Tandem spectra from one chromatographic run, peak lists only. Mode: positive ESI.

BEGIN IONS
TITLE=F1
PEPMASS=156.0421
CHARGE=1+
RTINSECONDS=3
72.938 36
73.938 3
74.097 14
74.938 4
90.948 16
108.959 3
113.964 64
114.965 5
115.964 16
130.063 14
131.974 38
132.976 3
133.975 6
156.042 100
END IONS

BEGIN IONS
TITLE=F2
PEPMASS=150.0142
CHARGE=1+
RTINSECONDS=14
62.983 78
82.946 31
120.003 100
150.014 62
END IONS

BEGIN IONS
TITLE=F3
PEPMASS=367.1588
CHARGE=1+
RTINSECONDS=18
74.097 4
80.949 9
134.019 7
135.003 69
140.068 100
191.040 55
191.077 64
192.044 4
192.080 5
194.023 9
END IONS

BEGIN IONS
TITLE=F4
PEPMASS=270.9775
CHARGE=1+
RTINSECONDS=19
62.983 9
80.948 37
96.922 28
135.003 25
211.998 5
212.976 17
213.000 6
214.006 100
234.983 8
END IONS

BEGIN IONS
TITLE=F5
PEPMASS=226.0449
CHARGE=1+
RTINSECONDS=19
75.991 2
97.029 2
110.072 4
180.113 22
226.045 100
END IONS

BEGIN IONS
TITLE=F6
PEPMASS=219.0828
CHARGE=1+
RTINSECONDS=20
62.983 15
85.029 7
86.994 7
87.978 11
159.051 99
162.050 20
177.061 98
202.057 4
203.041 12
219.083 100
END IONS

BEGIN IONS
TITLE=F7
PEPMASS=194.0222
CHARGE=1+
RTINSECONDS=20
62.983 2
82.945 5
98.097 2
99.100 5
118.972 1
134.019 2
135.003 36
135.044 9
136.006 3
157.142 3
175.152 10
194.022 100
END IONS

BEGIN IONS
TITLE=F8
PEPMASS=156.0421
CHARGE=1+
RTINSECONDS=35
72.938 39
74.097 14
74.938 3
90.948 17
110.072 49
113.964 54
114.966 4
115.964 17
130.063 8
131.974 37
132.959 5
132.977 6
133.975 7
156.042 100
END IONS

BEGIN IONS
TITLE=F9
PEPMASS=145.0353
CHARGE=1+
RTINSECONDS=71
84.960 8
97.008 7
118.065 12
122.019 100
END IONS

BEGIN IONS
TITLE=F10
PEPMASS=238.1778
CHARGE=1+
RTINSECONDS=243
61.090 6
93.928 6
135.080 7
195.102 31
196.105 19
238.178 100
END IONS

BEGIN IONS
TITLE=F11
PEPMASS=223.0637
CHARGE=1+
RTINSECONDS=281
65.983 9
131.057 10
170.849 12
176.981 24
187.215 12
199.997 41
219.091 53
223.063 100
END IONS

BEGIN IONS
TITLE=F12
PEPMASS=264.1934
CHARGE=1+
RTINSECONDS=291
60.054 3
85.873 4
92.091 4
170.788 4
202.890 4
210.826 5
227.955 4
264.193 100
END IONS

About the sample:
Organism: Rattus norvegicus
MS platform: Q Exactive
Method: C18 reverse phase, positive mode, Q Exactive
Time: time point 4
Sleep: ad libitum
Strain: Sprague Dawley
Material: blood plasma
Treatment: control diet
Extract: methanol-water methanol-water (4:1)
Latitude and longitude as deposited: 42.06 N, 87.67 W
Project: ONR Primary - Stool and Plasma
MassIVE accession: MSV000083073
